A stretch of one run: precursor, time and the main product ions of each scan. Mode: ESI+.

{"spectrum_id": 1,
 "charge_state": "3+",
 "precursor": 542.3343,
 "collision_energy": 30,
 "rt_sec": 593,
 "mzs": [117.0908, 124.0806, 129.0543, 131.0700, 133.0857, 147.0649, 155.0989, 175.0965, 177.1120, 199.1250, 221.1382, 229.6516, 243.1511, 251.6644, 273.6775, 524.9806, 530.6569, 530.9898],
 "intensities": [80, 98, 97, 140, 999, 85, 112, 103, 448, 147, 264, 130, 103, 81, 71, 97, 98, 98]}

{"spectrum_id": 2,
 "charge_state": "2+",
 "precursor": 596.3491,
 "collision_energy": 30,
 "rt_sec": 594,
 "mzs": [87.0440, 89.0596, 102.0673, 117.0543, 117.0909, 124.0804, 131.0701, 133.0857, 146.0932, 155.0988, 164.1041, 177.1119, 199.1250, 205.1066, 221.1382, 243.1511, 283.1742],
 "intensities": [245, 999, 123, 55, 53, 79, 62, 761, 50, 123, 41, 432, 226, 57, 210, 83, 46]}

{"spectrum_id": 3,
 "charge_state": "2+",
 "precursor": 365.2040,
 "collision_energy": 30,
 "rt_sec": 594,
 "mzs": [88.0232, 89.0596, 97.4227, 110.0361, 110.5381, 133.0855, 193.0493, 195.1226, 229.1068, 237.0755, 239.1490, 251.1200, 251.6215, 281.1017, 325.1279, 348.1781, 348.6790, 369.1540],
 "intensities": [100, 487, 84, 999, 99, 174, 196, 120, 251, 108, 87, 552, 131, 294, 332, 167, 77, 223]}

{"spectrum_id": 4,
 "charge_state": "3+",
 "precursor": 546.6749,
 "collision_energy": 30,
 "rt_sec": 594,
 "mzs": [117.0908, 124.0805, 131.0698, 133.0856, 134.0889, 155.0986, 175.0961, 177.1118, 199.1248, 207.6382, 221.1381, 221.6400, 229.6511, 243.1510, 251.6638, 265.1637, 273.6767, 283.1747],
 "intensities": [66, 116, 79, 999, 56, 115, 57, 579, 217, 100, 338, 74, 102, 151, 107, 104, 76, 67]}

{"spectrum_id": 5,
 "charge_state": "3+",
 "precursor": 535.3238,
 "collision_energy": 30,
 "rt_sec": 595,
 "mzs": [117.0907, 124.0805, 131.0701, 133.0857, 134.0890, 146.0936, 155.0987, 164.1041, 168.1067, 175.0963, 177.1118, 199.1251, 221.1383, 243.1513, 265.1644, 283.1752],
 "intensities": [53, 174, 73, 999, 54, 101, 184, 60, 60, 42, 559, 259, 270, 49, 56, 75]}

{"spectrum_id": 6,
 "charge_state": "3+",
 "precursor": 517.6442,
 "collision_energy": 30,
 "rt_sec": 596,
 "mzs": [117.0906, 124.0803, 131.0699, 133.0856, 134.0886, 147.0648, 155.0988, 175.0961, 177.1117, 191.0909, 199.1246, 206.1162, 221.1380, 228.1270, 235.1177, 243.1509, 251.6639, 258.6539],
 "intensities": [80, 92, 176, 999, 71, 136, 86, 98, 460, 101, 101, 119, 189, 71, 104, 108, 71, 83]}

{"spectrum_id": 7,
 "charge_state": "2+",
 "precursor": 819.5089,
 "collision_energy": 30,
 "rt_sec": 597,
 "mzs": [113.0596, 117.0910, 131.0699, 133.0857, 175.0965, 177.1119, 199.1248, 207.6384, 221.1383, 229.6515, 243.1512, 251.6647, 273.6775, 283.1750, 810.9966, 811.4982, 819.5102, 1268.7782],
 "intensities": [59, 85, 82, 999, 67, 416, 74, 64, 162, 95, 58, 100, 87, 64, 373, 284, 896, 54]}

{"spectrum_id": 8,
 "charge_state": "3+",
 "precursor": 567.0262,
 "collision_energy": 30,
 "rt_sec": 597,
 "mzs": [124.0803, 131.0702, 133.0857, 146.0935, 155.0989, 177.1118, 199.1250, 207.6382, 221.1383, 229.6516, 243.1510, 251.6644, 265.1647, 273.6774, 283.1748, 555.6766, 561.3510, 561.6870],
 "intensities": [114, 74, 999, 61, 97, 485, 190, 71, 317, 142, 171, 150, 102, 109, 72, 92, 108, 93]}

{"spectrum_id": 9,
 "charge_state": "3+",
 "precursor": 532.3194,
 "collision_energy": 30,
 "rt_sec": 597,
 "mzs": [124.0806, 129.0545, 131.0701, 133.0857, 134.0890, 147.0651, 155.0988, 175.0965, 177.1119, 191.0915, 199.1249, 221.1385, 229.6516, 235.1184, 243.1514, 251.6651, 520.6427, 520.9730],
 "intensities": [71, 109, 172, 999, 78, 124, 106, 108, 432, 97, 131, 235, 106, 82, 95, 65, 95, 81]}

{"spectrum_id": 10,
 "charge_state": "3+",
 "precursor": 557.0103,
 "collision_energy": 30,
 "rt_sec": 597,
 "mzs": [117.0909, 124.0805, 129.0545, 131.0700, 133.0857, 134.0887, 147.0650, 155.0986, 175.0961, 177.1119, 199.1246, 221.1384, 229.6512, 243.1511, 251.6643, 539.6551, 545.3345, 545.6665],
 "intensities": [71, 107, 104, 148, 999, 72, 123, 86, 86, 474, 135, 272, 132, 70, 75, 112, 118, 69]}

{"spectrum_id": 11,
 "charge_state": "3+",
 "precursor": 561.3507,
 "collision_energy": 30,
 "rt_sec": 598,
 "mzs": [117.0909, 124.0804, 131.0701, 133.0857, 134.0890, 155.0989, 175.0962, 177.1119, 199.1248, 207.6381, 221.1383, 221.6401, 229.6517, 243.1514, 251.6646, 265.1642, 273.6778, 283.1749],
 "intensities": [79, 98, 78, 999, 47, 96, 57, 471, 222, 78, 304, 46, 116, 153, 85, 89, 73, 72]}

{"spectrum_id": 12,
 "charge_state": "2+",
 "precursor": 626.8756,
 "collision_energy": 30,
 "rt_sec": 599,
 "mzs": [87.0440, 89.0596, 102.0674, 117.0543, 117.0908, 131.0701, 133.0856, 155.0991, 175.0962, 177.1118, 199.1249, 205.1068, 207.6382, 221.1380, 229.6512, 243.1512, 243.6492, 251.6642],
 "intensities": [231, 999, 59, 69, 98, 57, 779, 44, 47, 310, 89, 144, 65, 165, 75, 83, 72, 54]}

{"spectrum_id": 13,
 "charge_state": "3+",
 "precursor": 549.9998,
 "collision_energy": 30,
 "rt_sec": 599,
 "mzs": [117.0908, 124.0805, 131.0702, 133.0857, 134.0892, 146.0936, 155.0987, 164.1039, 168.1066, 175.0961, 177.1119, 199.1251, 221.1382, 221.6399, 243.1513, 265.1639, 283.1755, 327.2008],
 "intensities": [60, 186, 86, 999, 43, 113, 171, 50, 58, 47, 584, 248, 271, 43, 66, 44, 77, 43]}

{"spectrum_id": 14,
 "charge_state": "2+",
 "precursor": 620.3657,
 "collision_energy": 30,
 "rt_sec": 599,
 "mzs": [87.0440, 89.0596, 103.0388, 117.0543, 117.0907, 131.0699, 133.0857, 175.0599, 177.1116, 191.0909, 205.1065, 221.1379, 243.6488, 251.6642, 597.8549, 611.8527, 612.3531, 620.3666],
 "intensities": [481, 999, 627, 130, 75, 143, 719, 69, 264, 62, 121, 86, 75, 72, 74, 121, 61, 546]}

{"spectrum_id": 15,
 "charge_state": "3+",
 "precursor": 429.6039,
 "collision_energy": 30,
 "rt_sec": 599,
 "mzs": [89.0597, 102.0675, 117.0544, 117.0907, 124.0805, 131.0702, 133.0857, 155.0988, 177.1120, 199.1248, 205.1068, 221.1383, 221.6381, 229.6514, 243.1507, 243.6501, 408.9224, 635.3911],
 "intensities": [999, 144, 150, 62, 106, 60, 832, 70, 416, 131, 108, 211, 58, 56, 69, 67, 80, 60]}

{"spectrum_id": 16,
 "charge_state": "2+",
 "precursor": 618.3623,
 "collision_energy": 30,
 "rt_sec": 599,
 "mzs": [87.0440, 89.0596, 102.0673, 117.0546, 117.0908, 124.0804, 131.0698, 133.0857, 146.0937, 155.0988, 177.1119, 199.1249, 205.1064, 221.1382, 243.1516, 265.1641, 283.1749],
 "intensities": [253, 999, 168, 46, 71, 63, 61, 793, 44, 134, 454, 238, 66, 253, 68, 43, 46]}

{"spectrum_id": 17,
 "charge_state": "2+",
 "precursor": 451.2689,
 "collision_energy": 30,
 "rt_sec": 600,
 "mzs": [73.0287, 87.0440, 89.0596, 117.0542, 133.0857, 177.1118, 205.1064, 406.2475, 406.7469, 414.7622, 451.2736],
 "intensities": [999, 63, 288, 43, 190, 74, 43, 91, 44, 74, 76]}

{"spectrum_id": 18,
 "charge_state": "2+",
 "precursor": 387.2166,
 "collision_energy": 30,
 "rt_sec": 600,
 "mzs": [88.0229, 89.0596, 110.0360, 110.5378, 133.0855, 176.0754, 193.0490, 237.0754, 251.1196, 273.1328, 273.6340, 281.1018, 295.1457, 295.6475, 325.1272, 369.1546, 370.1930, 413.1799],
 "intensities": [108, 353, 999, 97, 148, 79, 177, 110, 129, 415, 103, 205, 311, 98, 170, 167, 92, 87]}

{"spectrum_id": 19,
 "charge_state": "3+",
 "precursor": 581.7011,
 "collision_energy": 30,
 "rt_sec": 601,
 "mzs": [124.0805, 131.0698, 133.0857, 146.0934, 155.0987, 177.1119, 199.1252, 207.6383, 221.1384, 229.6514, 243.1512, 251.6645, 265.1643, 273.6777, 570.3508, 570.6849, 576.0270, 576.3630],
 "intensities": [101, 70, 999, 71, 97, 487, 176, 111, 310, 128, 153, 108, 79, 120, 88, 68, 135, 84]}

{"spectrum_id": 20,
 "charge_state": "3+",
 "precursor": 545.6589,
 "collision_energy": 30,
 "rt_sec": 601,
 "mzs": [117.0909, 124.0807, 129.0546, 131.0701, 133.0857, 146.0939, 147.0652, 155.0988, 175.0964, 177.1119, 199.1252, 221.1383, 229.6513, 239.1489, 243.1514, 265.1643, 283.1759, 529.3557],
 "intensities": [110, 97, 77, 159, 999, 111, 56, 117, 85, 511, 189, 292, 73, 80, 163, 78, 73, 62]}

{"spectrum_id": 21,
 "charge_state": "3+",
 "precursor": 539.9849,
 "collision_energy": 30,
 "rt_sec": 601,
 "mzs": [117.0906, 124.0804, 129.0544, 131.0700, 133.0856, 146.0935, 155.0989, 162.0884, 168.1067, 175.0962, 177.1118, 199.1248, 206.1147, 221.1382, 243.1514, 265.1649, 283.1750, 327.2003],
 "intensities": [62, 161, 106, 148, 999, 118, 127, 52, 56, 99, 570, 225, 57, 251, 68, 56, 66, 53]}

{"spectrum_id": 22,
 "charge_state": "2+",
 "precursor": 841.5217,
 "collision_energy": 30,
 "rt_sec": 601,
 "mzs": [117.0906, 124.0805, 131.0700, 133.0856, 175.0962, 177.1118, 199.1250, 221.1387, 229.6520, 243.1509, 251.6641, 273.6771, 283.1748, 833.0097, 833.5112, 834.0092, 841.5228, 1268.7758],
 "intensities": [82, 85, 91, 999, 71, 328, 47, 104, 127, 79, 67, 74, 60, 358, 276, 48, 756, 52]}

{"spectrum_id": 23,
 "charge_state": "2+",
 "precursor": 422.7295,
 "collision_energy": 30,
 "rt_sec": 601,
 "mzs": [73.0287, 87.0440, 89.0596, 110.0358, 133.0855, 149.0231, 177.1118, 193.0491, 194.0526, 237.0754, 238.0790, 591.3565, 635.3870],
 "intensities": [77, 110, 538, 64, 284, 374, 124, 999, 96, 489, 47, 43, 51]}

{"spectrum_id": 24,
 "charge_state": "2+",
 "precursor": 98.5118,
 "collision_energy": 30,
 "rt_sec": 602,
 "mzs": [54.1202, 55.0548, 57.9354, 68.2085, 70.0654, 71.0271, 72.9373, 79.0543, 81.0699, 87.0040, 102.0550, 113.9636, 127.4727, 132.7245, 188.6092],
 "intensities": [69, 172, 179, 650, 112, 71, 190, 359, 999, 112, 78, 164, 77, 84, 71]}

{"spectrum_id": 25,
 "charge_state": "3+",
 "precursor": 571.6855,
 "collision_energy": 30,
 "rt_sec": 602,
 "mzs": [124.0805, 129.0543, 131.0699, 133.0856, 134.0889, 147.0649, 155.0987, 175.0962, 177.1118, 191.0910, 199.1249, 221.1380, 229.6514, 243.1512, 251.6645, 554.3323, 560.0067, 560.3399],
 "intensities": [119, 100, 157, 999, 74, 126, 85, 95, 503, 77, 118, 239, 93, 124, 80, 94, 121, 127]}

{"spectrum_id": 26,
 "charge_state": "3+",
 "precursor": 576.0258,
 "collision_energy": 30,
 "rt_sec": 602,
 "mzs": [124.0804, 131.0699, 133.0856, 134.0889, 146.0934, 155.0987, 175.0961, 177.1118, 199.1249, 207.6383, 221.1382, 229.6515, 243.1510, 251.6643, 265.1645, 270.8391, 273.6780, 283.1741],
 "intensities": [95, 70, 999, 47, 56, 95, 61, 470, 191, 78, 313, 125, 158, 117, 78, 55, 74, 59]}

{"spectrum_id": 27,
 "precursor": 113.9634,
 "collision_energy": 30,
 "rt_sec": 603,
 "mzs": [53.3294, 63.3255, 64.7210, 68.2025, 68.2065, 68.8462, 97.4255, 111.6861],
 "intensities": [218, 238, 209, 999, 584, 201, 933, 264]}

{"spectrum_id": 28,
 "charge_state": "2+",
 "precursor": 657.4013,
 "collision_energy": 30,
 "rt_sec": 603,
 "mzs": [102.0674, 117.0544, 117.0909, 131.0701, 133.0857, 177.1118, 205.1069, 207.6381, 221.1384, 229.6519, 243.6496, 251.6647, 265.6618, 273.6775, 634.8920, 648.8899, 649.3909, 657.4030],
 "intensities": [95, 103, 102, 102, 999, 348, 170, 76, 170, 122, 97, 112, 79, 100, 170, 232, 117, 731]}

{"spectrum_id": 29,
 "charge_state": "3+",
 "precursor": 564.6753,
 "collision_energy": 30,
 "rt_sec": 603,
 "mzs": [117.0908, 124.0804, 131.0701, 133.0857, 134.0890, 146.0936, 155.0989, 164.1041, 168.1067, 175.0964, 177.1118, 199.1250, 221.1383, 221.6403, 243.1511, 265.1641, 283.1752, 327.2009],
 "intensities": [67, 172, 76, 999, 44, 108, 214, 72, 71, 60, 633, 320, 355, 49, 105, 47, 95, 45]}

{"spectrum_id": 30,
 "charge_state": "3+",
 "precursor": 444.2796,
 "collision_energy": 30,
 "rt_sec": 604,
 "mzs": [102.0673, 117.0542, 124.0805, 133.0856, 155.0987, 177.1118, 193.0492, 199.1250, 205.1069, 221.1381, 221.6388, 229.6515, 243.1507, 243.6496, 265.1646, 423.5963, 423.9312, 657.4031],
 "intensities": [178, 91, 128, 999, 93, 542, 200, 194, 159, 339, 79, 113, 142, 81, 77, 144, 99, 82]}

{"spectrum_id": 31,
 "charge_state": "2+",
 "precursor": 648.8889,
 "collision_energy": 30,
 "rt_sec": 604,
 "mzs": [102.0671, 117.0544, 117.0909, 131.0702, 133.0856, 161.0809, 175.0963, 177.1119, 199.1250, 205.1070, 207.6388, 221.1380, 221.6379, 229.6515, 243.1512, 243.6489, 251.6651, 283.1750],
 "intensities": [88, 104, 111, 98, 999, 61, 56, 385, 113, 192, 65, 231, 54, 80, 73, 80, 64, 62]}

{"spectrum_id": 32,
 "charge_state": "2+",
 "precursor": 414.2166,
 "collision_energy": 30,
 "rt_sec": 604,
 "mzs": [73.0287, 87.0439, 88.0230, 89.0596, 110.0360, 133.0856, 149.0230, 177.1117, 193.0491, 194.0529, 237.0753, 238.0785],
 "intensities": [63, 125, 47, 592, 157, 383, 340, 110, 695, 62, 999, 98]}

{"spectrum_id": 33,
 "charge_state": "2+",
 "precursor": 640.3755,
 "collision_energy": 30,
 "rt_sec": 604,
 "mzs": [89.0596, 97.4230, 102.0673, 117.0541, 117.0906, 124.0806, 131.0699, 133.0856, 134.0890, 146.0930, 155.0989, 175.0956, 177.1118, 199.1249, 205.1068, 221.1379, 243.1508],
 "intensities": [999, 62, 144, 62, 89, 114, 75, 870, 47, 59, 126, 54, 434, 201, 103, 301, 90]}

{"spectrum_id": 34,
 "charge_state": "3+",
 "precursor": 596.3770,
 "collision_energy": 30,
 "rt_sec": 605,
 "mzs": [124.0804, 133.0856, 155.0990, 175.0963, 177.1118, 199.1249, 207.6383, 221.1381, 229.6514, 243.1512, 251.6640, 265.1640, 273.6783, 283.1745, 585.0267, 590.7020, 591.0351, 591.3705],
 "intensities": [127, 999, 87, 62, 491, 175, 104, 303, 148, 140, 124, 95, 70, 69, 115, 184, 105, 75]}

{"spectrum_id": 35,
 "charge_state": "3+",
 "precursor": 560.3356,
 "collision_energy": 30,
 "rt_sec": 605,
 "mzs": [117.0908, 124.0806, 129.0543, 131.0701, 133.0857, 146.0937, 147.0651, 155.0987, 175.0963, 177.1119, 199.1250, 221.1382, 221.6400, 229.6516, 243.1514, 251.6643, 265.1644, 283.1756],
 "intensities": [79, 117, 85, 145, 999, 84, 60, 78, 84, 521, 187, 284, 57, 71, 120, 69, 94, 70]}

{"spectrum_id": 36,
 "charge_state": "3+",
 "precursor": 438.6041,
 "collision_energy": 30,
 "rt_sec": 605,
 "mzs": [97.4235, 102.0674, 103.0386, 117.0546, 124.0806, 131.0703, 133.0857, 134.0891, 146.0930, 149.0230, 155.0986, 177.1119, 193.0492, 199.1250, 205.1067, 221.1382, 237.0749, 243.1511],
 "intensities": [125, 234, 68, 122, 136, 61, 999, 63, 68, 78, 117, 498, 221, 165, 77, 225, 80, 98]}

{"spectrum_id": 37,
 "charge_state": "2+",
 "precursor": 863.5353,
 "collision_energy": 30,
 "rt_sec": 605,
 "mzs": [131.0697, 133.0857, 134.0886, 175.0962, 177.1120, 221.1381, 229.6512, 243.1512, 251.6645, 265.1640, 273.6771, 283.1743, 846.5084, 855.0226, 855.5253, 863.5368, 1224.7443, 1312.8103],
 "intensities": [81, 995, 61, 84, 394, 196, 93, 58, 129, 42, 64, 73, 50, 348, 338, 999, 42, 45]}

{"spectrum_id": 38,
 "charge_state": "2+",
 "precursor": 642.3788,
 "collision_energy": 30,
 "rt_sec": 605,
 "mzs": [89.0596, 102.0673, 103.0388, 117.0543, 117.0908, 131.0699, 133.0857, 147.0650, 175.0962, 177.1119, 205.1071, 219.0859, 221.1381, 229.6517, 619.8700, 633.8675, 634.3672, 642.3796],
 "intensities": [999, 78, 593, 125, 74, 125, 799, 78, 65, 271, 120, 80, 101, 60, 157, 208, 79, 714]}

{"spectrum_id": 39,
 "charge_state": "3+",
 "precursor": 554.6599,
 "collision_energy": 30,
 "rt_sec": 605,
 "mzs": [117.0907, 124.0805, 129.0545, 131.0700, 133.0857, 146.0938, 153.0833, 155.0990, 168.1068, 175.0963, 177.1119, 199.1251, 199.6273, 221.1384, 235.1175, 243.1512, 265.1650, 283.1748],
 "intensities": [64, 203, 98, 164, 999, 121, 50, 128, 87, 98, 558, 262, 52, 271, 51, 67, 52, 62]}

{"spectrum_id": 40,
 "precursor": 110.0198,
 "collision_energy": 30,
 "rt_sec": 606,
 "mzs": [54.6857, 60.3048, 61.3663, 64.6011, 68.1942, 97.4229],
 "intensities": [137, 110, 115, 120, 999, 597]}

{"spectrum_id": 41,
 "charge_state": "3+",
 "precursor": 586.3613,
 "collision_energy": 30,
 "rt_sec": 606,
 "mzs": [124.0806, 129.0546, 131.0701, 133.0857, 147.0651, 175.0962, 177.1120, 191.0914, 199.1250, 221.1384, 229.6516, 273.6770, 569.0081, 574.6829, 575.0167, 575.3500, 580.6864, 586.3613],
 "intensities": [92, 99, 151, 999, 123, 94, 473, 102, 152, 246, 114, 101, 95, 226, 124, 96, 93, 91]}

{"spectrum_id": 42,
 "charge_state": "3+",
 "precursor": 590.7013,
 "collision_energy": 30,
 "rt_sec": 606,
 "mzs": [124.0805, 131.0702, 133.0857, 146.0937, 155.0988, 177.1119, 199.1250, 207.6383, 221.1383, 229.6516, 243.1510, 251.6646, 265.1642, 273.6779, 283.1750, 327.2001, 343.1652, 353.2173],
 "intensities": [87, 68, 999, 57, 83, 538, 215, 90, 332, 150, 153, 123, 99, 85, 88, 51, 239, 51]}

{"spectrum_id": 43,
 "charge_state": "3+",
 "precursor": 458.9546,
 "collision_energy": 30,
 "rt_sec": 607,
 "mzs": [102.0673, 117.0542, 117.0907, 124.0804, 133.0856, 155.0990, 177.1118, 193.0490, 199.1251, 205.1071, 221.1381, 229.6514, 243.1512, 243.6508, 251.6650, 265.1635, 281.1018, 438.2718],
 "intensities": [151, 86, 90, 109, 999, 94, 513, 118, 181, 111, 262, 83, 156, 90, 87, 90, 91, 142]}

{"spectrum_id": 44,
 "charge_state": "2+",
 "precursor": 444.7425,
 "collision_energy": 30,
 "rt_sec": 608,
 "mzs": [73.0287, 80.0546, 87.0440, 89.0596, 102.0674, 110.0360, 133.0856, 149.0231, 177.1117, 193.0491, 194.0524, 199.1249, 221.1378, 237.0753, 238.0788, 635.3834, 652.4108],
 "intensities": [165, 56, 150, 755, 43, 118, 444, 363, 169, 947, 74, 40, 77, 999, 106, 76, 63]}

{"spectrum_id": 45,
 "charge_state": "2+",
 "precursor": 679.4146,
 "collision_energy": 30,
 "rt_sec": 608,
 "mzs": [102.0673, 117.0542, 117.0907, 131.0700, 133.0856, 177.1117, 205.1067, 207.6382, 221.1380, 229.6517, 243.6492, 251.6641, 265.6623, 273.6773, 656.9046, 670.9025, 671.4042, 679.4155],
 "intensities": [95, 77, 112, 79, 999, 407, 219, 68, 163, 103, 105, 102, 107, 76, 142, 228, 118, 851]}

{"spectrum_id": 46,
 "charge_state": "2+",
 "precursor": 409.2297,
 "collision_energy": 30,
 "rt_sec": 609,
 "mzs": [88.0230, 89.0596, 110.0360, 110.5377, 133.0857, 193.0491, 237.0754, 251.1197, 273.1328, 273.6339, 281.1015, 295.1461, 295.6474, 325.1276, 369.1537, 392.2031, 392.7044, 413.1808],
 "intensities": [152, 470, 999, 110, 189, 189, 138, 141, 244, 77, 225, 365, 81, 220, 190, 222, 70, 101]}

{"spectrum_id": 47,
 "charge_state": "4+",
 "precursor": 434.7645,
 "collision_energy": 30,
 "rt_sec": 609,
 "mzs": [124.0803, 131.0698, 133.0856, 134.0888, 146.0935, 155.0988, 164.1043, 177.1119, 199.1250, 221.1381, 239.1486, 265.0895, 283.1750, 327.2003],
 "intensities": [197, 53, 999, 58, 164, 173, 76, 503, 119, 150, 46, 45, 87, 52]}

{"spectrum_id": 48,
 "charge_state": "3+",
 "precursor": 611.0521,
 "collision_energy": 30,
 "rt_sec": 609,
 "mzs": [131.0700, 133.0857, 146.0937, 155.0988, 177.1119, 199.1251, 207.6384, 221.1383, 229.6515, 243.1514, 251.6644, 265.1647, 273.6776, 283.1748, 600.0344, 605.3789, 605.7122, 611.0541],
 "intensities": [77, 999, 63, 94, 516, 177, 84, 295, 157, 135, 128, 85, 113, 79, 67, 129, 161, 61]}

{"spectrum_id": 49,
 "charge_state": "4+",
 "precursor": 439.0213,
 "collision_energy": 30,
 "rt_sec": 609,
 "mzs": [124.0804, 133.0856, 134.0890, 146.0938, 149.0232, 155.0987, 164.1040, 168.1063, 175.0959, 177.1119, 193.0495, 199.1250, 199.6266, 221.1383, 237.0754, 243.1513, 265.1640, 283.1738],
 "intensities": [189, 999, 59, 107, 99, 129, 66, 68, 62, 592, 293, 249, 64, 289, 188, 139, 78, 102]}

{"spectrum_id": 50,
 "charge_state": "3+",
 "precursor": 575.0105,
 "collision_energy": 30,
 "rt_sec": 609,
 "mzs": [124.0803, 129.0542, 131.0701, 133.0856, 146.0932, 147.0648, 155.0988, 168.1065, 175.0962, 177.1118, 191.0912, 199.1249, 221.1382, 228.1286, 229.6514, 243.1507, 265.1642, 283.1742],
 "intensities": [114, 70, 140, 999, 77, 55, 126, 68, 106, 522, 52, 213, 321, 53, 68, 124, 75, 63]}

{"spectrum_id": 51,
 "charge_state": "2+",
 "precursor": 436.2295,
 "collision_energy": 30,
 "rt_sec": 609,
 "mzs": [73.0287, 87.0440, 89.0596, 102.0671, 110.0360, 133.0856, 149.0231, 177.1116, 193.0492, 194.0526, 237.0753, 238.0787],
 "intensities": [82, 136, 613, 41, 150, 345, 277, 135, 571, 41, 999, 102]}

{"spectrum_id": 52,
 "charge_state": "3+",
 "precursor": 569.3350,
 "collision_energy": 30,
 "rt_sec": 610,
 "mzs": [124.0805, 129.0543, 131.0701, 133.0857, 146.0934, 147.0648, 155.0987, 164.1040, 168.1064, 175.0962, 177.1119, 199.1251, 221.1382, 243.1510, 265.1646, 283.1748, 327.2016],
 "intensities": [160, 83, 131, 999, 85, 54, 119, 41, 64, 88, 492, 203, 270, 81, 53, 80, 44]}

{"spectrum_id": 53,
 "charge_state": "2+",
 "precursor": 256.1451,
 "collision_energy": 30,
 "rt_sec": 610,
 "mzs": [60.0812, 67.0546, 79.0544, 81.0699, 85.0284, 88.0392, 91.0539, 93.0696, 95.0852, 105.0696, 131.0851, 144.1016, 147.5883, 160.5962, 162.1122, 167.6040, 174.6117, 195.6351],
 "intensities": [303, 193, 176, 158, 999, 299, 123, 175, 192, 119, 123, 164, 177, 167, 425, 356, 244, 179]}

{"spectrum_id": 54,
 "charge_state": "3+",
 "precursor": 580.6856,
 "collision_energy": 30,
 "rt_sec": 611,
 "mzs": [124.0805, 129.0542, 131.0701, 133.0857, 134.0890, 146.0935, 155.0988, 175.0963, 177.1119, 191.0910, 199.1251, 221.1382, 229.6515, 243.1513, 251.6643, 258.6540, 265.1637, 283.1745],
 "intensities": [134, 61, 120, 999, 58, 78, 93, 84, 583, 71, 136, 303, 74, 120, 74, 67, 69, 60]}

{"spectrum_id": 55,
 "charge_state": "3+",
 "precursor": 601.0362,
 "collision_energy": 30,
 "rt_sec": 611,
 "mzs": [124.0803, 129.0544, 131.0700, 133.0856, 134.0891, 147.0649, 155.0990, 175.0963, 177.1118, 199.1249, 221.1381, 229.6514, 243.1512, 251.6644, 273.6775, 589.3586, 589.6917, 601.0371],
 "intensities": [105, 81, 149, 999, 73, 120, 71, 97, 497, 136, 259, 104, 123, 93, 68, 157, 127, 104]}

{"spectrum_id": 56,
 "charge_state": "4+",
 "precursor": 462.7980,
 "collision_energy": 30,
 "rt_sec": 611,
 "mzs": [131.0703, 133.0857, 134.0891, 146.0935, 155.0989, 177.1119, 199.1250, 207.6384, 221.1382, 221.6398, 229.6515, 243.1513, 251.6642, 265.1644, 270.8397, 273.6775, 283.1750, 285.5163],
 "intensities": [67, 999, 66, 119, 148, 643, 282, 81, 433, 78, 136, 233, 102, 161, 66, 73, 90, 67]}

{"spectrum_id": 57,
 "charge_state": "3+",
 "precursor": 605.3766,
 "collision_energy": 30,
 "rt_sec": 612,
 "mzs": [131.0701, 133.0856, 146.0935, 155.0987, 175.0960, 177.1118, 199.1248, 207.6383, 221.1381, 229.6516, 243.1509, 251.6644, 265.1639, 270.8394, 273.6773, 283.1747, 327.2010, 353.2162],
 "intensities": [82, 999, 56, 91, 54, 519, 195, 71, 344, 125, 142, 100, 83, 45, 79, 76, 49, 50]}

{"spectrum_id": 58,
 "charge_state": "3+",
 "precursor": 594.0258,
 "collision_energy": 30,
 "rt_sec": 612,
 "mzs": [124.0804, 131.0700, 133.0857, 134.0891, 146.0936, 155.0988, 164.1043, 168.1065, 175.0963, 177.1119, 199.1250, 199.6266, 221.1383, 243.1513, 265.1644, 283.1748, 327.2013],
 "intensities": [157, 70, 999, 47, 112, 196, 60, 63, 54, 652, 301, 45, 319, 102, 57, 90, 49]}

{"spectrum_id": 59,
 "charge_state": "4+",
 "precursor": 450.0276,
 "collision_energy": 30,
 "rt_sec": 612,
 "mzs": [124.0804, 131.0697, 133.0857, 134.0890, 146.0937, 155.0989, 164.1043, 168.1068, 177.1119, 178.1154, 199.1252, 199.6266, 221.1384, 221.6402, 243.1511, 265.1649, 283.1744, 327.2009],
 "intensities": [190, 54, 999, 59, 127, 181, 53, 68, 582, 43, 234, 52, 328, 71, 110, 82, 93, 55]}

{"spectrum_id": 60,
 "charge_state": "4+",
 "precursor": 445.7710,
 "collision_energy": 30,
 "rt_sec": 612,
 "mzs": [124.0804, 131.0701, 133.0857, 134.0890, 146.0936, 149.0232, 155.0989, 164.1042, 168.1062, 175.0964, 177.1119, 193.0493, 199.1249, 221.1383, 237.0755, 238.0793, 283.1752, 327.2027],
 "intensities": [200, 58, 999, 52, 114, 69, 141, 73, 63, 46, 502, 127, 196, 208, 248, 59, 81, 48]}

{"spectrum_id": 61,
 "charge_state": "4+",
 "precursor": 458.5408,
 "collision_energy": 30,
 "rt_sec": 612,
 "mzs": [131.0700, 133.0856, 146.0933, 149.0233, 155.0986, 177.1118, 193.0492, 194.0529, 199.1248, 221.1382, 221.6405, 229.6507, 237.0755, 238.0788, 243.1512, 265.1641, 283.1749, 679.4193],
 "intensities": [72, 999, 82, 248, 122, 619, 831, 83, 207, 344, 61, 82, 683, 76, 189, 98, 80, 58]}

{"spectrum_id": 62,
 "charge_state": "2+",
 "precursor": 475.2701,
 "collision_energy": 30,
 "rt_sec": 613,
 "mzs": [73.0287, 87.0440, 89.0596, 110.0361, 133.0857, 149.0232, 177.1119, 193.0493, 194.0525, 221.1384, 237.0755, 238.0787, 679.4084, 696.4381, 740.4633],
 "intensities": [148, 108, 566, 95, 317, 285, 110, 999, 80, 62, 653, 76, 49, 63, 65]}

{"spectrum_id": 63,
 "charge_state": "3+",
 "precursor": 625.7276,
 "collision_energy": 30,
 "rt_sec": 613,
 "mzs": [133.0856, 155.0986, 177.1118, 199.1248, 207.6383, 221.1380, 229.6514, 243.1509, 251.6642, 265.1642, 273.6776, 283.1744, 614.3779, 620.0530, 620.3871, 620.7213, 625.7288, 797.4955],
 "intensities": [999, 105, 535, 156, 68, 314, 163, 142, 131, 81, 106, 68, 87, 237, 146, 97, 114, 72]}

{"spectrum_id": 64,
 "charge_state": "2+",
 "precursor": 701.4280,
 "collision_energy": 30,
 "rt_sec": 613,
 "mzs": [102.0673, 117.0544, 117.0908, 124.0806, 131.0702, 133.0857, 177.1118, 205.1070, 221.1382, 229.6513, 243.6491, 251.6639, 265.6629, 273.6772, 678.9191, 692.9167, 693.4183, 701.4296],
 "intensities": [99, 99, 147, 79, 85, 958, 336, 163, 161, 116, 76, 101, 68, 70, 122, 306, 152, 999]}

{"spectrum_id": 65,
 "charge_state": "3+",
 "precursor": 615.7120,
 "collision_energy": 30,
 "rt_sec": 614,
 "mzs": [131.0700, 133.0857, 134.0889, 147.0650, 155.0987, 175.0963, 177.1119, 191.0908, 199.1250, 221.1383, 229.6514, 243.1514, 251.6643, 273.6775, 604.0345, 604.3674, 610.0383, 615.7135],
 "intensities": [126, 999, 80, 125, 101, 111, 493, 86, 159, 259, 121, 119, 109, 81, 187, 136, 85, 164]}

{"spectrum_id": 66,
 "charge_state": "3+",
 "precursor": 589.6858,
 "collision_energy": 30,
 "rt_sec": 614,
 "mzs": [124.0806, 129.0545, 131.0701, 133.0857, 146.0934, 147.0651, 155.0990, 168.1069, 175.0961, 177.1120, 199.1249, 221.1382, 221.6396, 229.6518, 235.1171, 243.1513, 265.1644, 283.1764],
 "intensities": [139, 61, 139, 999, 89, 77, 82, 43, 94, 520, 177, 314, 43, 49, 50, 98, 98, 75]}

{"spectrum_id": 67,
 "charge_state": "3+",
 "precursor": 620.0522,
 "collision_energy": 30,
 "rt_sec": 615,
 "mzs": [131.0700, 133.0856, 146.0935, 155.0989, 175.0963, 177.1118, 199.1250, 207.6385, 221.1382, 229.6516, 243.1512, 251.6643, 265.1644, 270.8396, 273.6775, 283.1747, 327.2016, 353.2163],
 "intensities": [64, 999, 57, 97, 60, 512, 187, 102, 320, 138, 142, 114, 100, 59, 79, 83, 52, 50]}

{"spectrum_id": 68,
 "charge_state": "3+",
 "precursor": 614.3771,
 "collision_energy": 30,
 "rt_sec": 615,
 "mzs": [131.0700, 133.0857, 134.0890, 146.0935, 155.0988, 175.0964, 177.1119, 199.1250, 199.6268, 207.6385, 221.1382, 221.6401, 229.6515, 243.1512, 251.6645, 265.1643, 283.1748, 327.2016],
 "intensities": [70, 999, 52, 82, 127, 67, 559, 246, 51, 46, 373, 66, 73, 168, 57, 96, 70, 49]}

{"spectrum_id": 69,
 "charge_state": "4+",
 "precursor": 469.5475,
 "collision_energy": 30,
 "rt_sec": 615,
 "mzs": [131.0699, 133.0856, 134.0889, 146.0935, 155.0989, 175.0965, 177.1119, 199.1251, 207.6385, 221.1382, 221.6400, 229.6516, 243.1513, 251.6643, 265.1644, 270.8401, 283.1753, 327.2002],
 "intensities": [59, 999, 72, 107, 157, 58, 636, 266, 68, 352, 69, 114, 169, 70, 116, 59, 63, 64]}

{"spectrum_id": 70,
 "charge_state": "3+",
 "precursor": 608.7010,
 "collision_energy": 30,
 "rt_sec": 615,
 "mzs": [131.0701, 133.0857, 146.0936, 155.0989, 164.1041, 168.1067, 175.0963, 177.1119, 199.1250, 199.6267, 221.1382, 239.1484, 243.1515, 265.1641, 283.1749, 327.2011],
 "intensities": [79, 999, 115, 209, 72, 87, 65, 656, 328, 60, 359, 44, 119, 57, 94, 49]}

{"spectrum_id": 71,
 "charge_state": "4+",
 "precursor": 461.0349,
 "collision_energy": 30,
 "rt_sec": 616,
 "mzs": [131.0700, 133.0857, 134.0891, 146.0935, 155.0988, 164.1040, 177.1119, 178.1153, 193.0497, 199.1250, 199.6276, 221.1384, 221.6399, 237.0752, 243.1509, 265.1643, 283.1752, 327.2018],
 "intensities": [67, 999, 51, 140, 180, 52, 616, 48, 104, 255, 46, 323, 48, 87, 120, 95, 85, 68]}

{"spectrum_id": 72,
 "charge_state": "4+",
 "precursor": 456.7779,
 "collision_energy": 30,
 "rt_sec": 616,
 "mzs": [131.0699, 133.0857, 134.0889, 146.0936, 155.0989, 164.1042, 168.1068, 175.0963, 177.1119, 193.0491, 199.1249, 221.1383, 237.0761, 239.1496, 243.1513, 283.1751, 327.2011],
 "intensities": [61, 999, 63, 131, 208, 59, 74, 60, 565, 45, 194, 200, 46, 49, 54, 95, 50]}

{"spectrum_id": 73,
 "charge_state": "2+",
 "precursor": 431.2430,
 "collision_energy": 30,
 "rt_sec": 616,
 "mzs": [88.0230, 89.0596, 110.0360, 110.5377, 133.0856, 149.0232, 176.0753, 193.0491, 237.0750, 251.1200, 273.1325, 281.1017, 295.1460, 317.1595, 325.1282, 369.1543, 413.1792, 414.2181],
 "intensities": [107, 557, 999, 89, 250, 83, 77, 209, 134, 126, 137, 218, 220, 106, 227, 159, 80, 211]}

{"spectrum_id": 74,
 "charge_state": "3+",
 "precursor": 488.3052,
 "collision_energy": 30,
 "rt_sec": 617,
 "mzs": [102.0673, 117.0909, 124.0806, 131.0699, 133.0857, 149.0235, 155.0989, 177.1118, 193.0492, 199.1251, 205.1068, 221.1382, 229.6512, 237.0756, 243.1513, 251.6645, 467.6247, 467.9577],
 "intensities": [167, 76, 102, 70, 999, 72, 89, 470, 215, 189, 108, 270, 84, 246, 139, 90, 75, 87]}

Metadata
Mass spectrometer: Thermo Scientific Q Exactive Plus
Repository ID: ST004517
